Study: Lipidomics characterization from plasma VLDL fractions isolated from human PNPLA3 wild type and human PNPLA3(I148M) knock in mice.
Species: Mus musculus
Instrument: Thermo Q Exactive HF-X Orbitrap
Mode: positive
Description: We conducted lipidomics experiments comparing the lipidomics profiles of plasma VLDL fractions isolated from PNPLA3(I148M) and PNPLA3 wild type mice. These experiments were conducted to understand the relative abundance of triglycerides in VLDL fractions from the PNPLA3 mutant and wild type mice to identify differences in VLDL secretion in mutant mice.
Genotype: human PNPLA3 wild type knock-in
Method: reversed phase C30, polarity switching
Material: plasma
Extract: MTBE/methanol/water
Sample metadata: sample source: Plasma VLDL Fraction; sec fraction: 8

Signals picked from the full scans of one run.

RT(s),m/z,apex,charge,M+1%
1632,261.0657,1.6e6,-,-
1632,482.4053,1.6e6,1,27
1632,223.9883,1.5e6,-,-
1632,227.0702,1.5e6,1,11
1632,438.3790,1.3e6,1,16
1632,570.4579,1.3e6,-,-
1632,224.0117,1.2e6,-,-
1632,410.3475,1.2e6,1,21
1632,371.2769,1.1e6,-,-
1632,243.0194,1.1e6,-,-
1632,213.1345,1.1e6,-,-
1632,468.3898,1.0e6,1,22
1632,211.1191,9.8e5,-,-
1632,282.2790,9.7e5,-,-
1632,512.4160,9.6e5,1,28
1632,354.3367,9.6e5,-,-
1632,253.1658,9.6e5,-,-
1632,256.0866,9.5e5,-,-
1632,681.6512,9.4e5,1,51
1632,415.3029,9.4e5,-,-
1632,614.4844,9.2e5,-,-
1632,556.4420,8.5e5,1,32
1632,699.6040,8.2e5,-,-
1632,223.0147,8.2e5,-,-
1632,227.1138,8.1e5,-,-
1632,454.3739,8.0e5,1,29
1632,261.1305,7.9e5,-,-
1632,201.0082,7.5e5,-,-
1632,685.6243,7.3e5,-,-
1632,305.1568,7.3e5,-,-
1632,223.1553,7.2e5,-,-
1632,424.3631,7.2e5,-,-
1632,283.1754,7.1e5,-,-
1632,394.3528,7.0e5,-,-
1632,300.2014,6.9e5,-,-
1632,215.1138,6.9e5,-,-
1632,600.4683,6.7e5,1,32
1632,658.5103,6.7e5,-,-
1632,286.0245,6.6e5,-,-
1632,298.2739,6.2e5,-,-
1632,344.2278,6.2e5,-,-
1632,227.1501,6.1e5,-,-
1632,237.1708,5.7e5,-,-
1632,388.2540,5.7e5,-,-
1632,244.1403,5.6e5,-,-
1632,214.1298,5.5e5,-,-
1632,457.2769,5.3e5,-,-
1632,338.3414,5.2e5,-,-
1632,644.4947,5.2e5,1,36
1632,205.1448,5.0e5,-,-
1632,243.1090,4.8e5,-,-
1632,498.4003,4.6e5,-,-
1632,257.1242,4.5e5,-,-
1632,432.2806,4.5e5,-,-
1632,319.1725,4.5e5,-,-
1632,213.0980,4.4e5,-,-
1632,281.1355,4.3e5,-,-
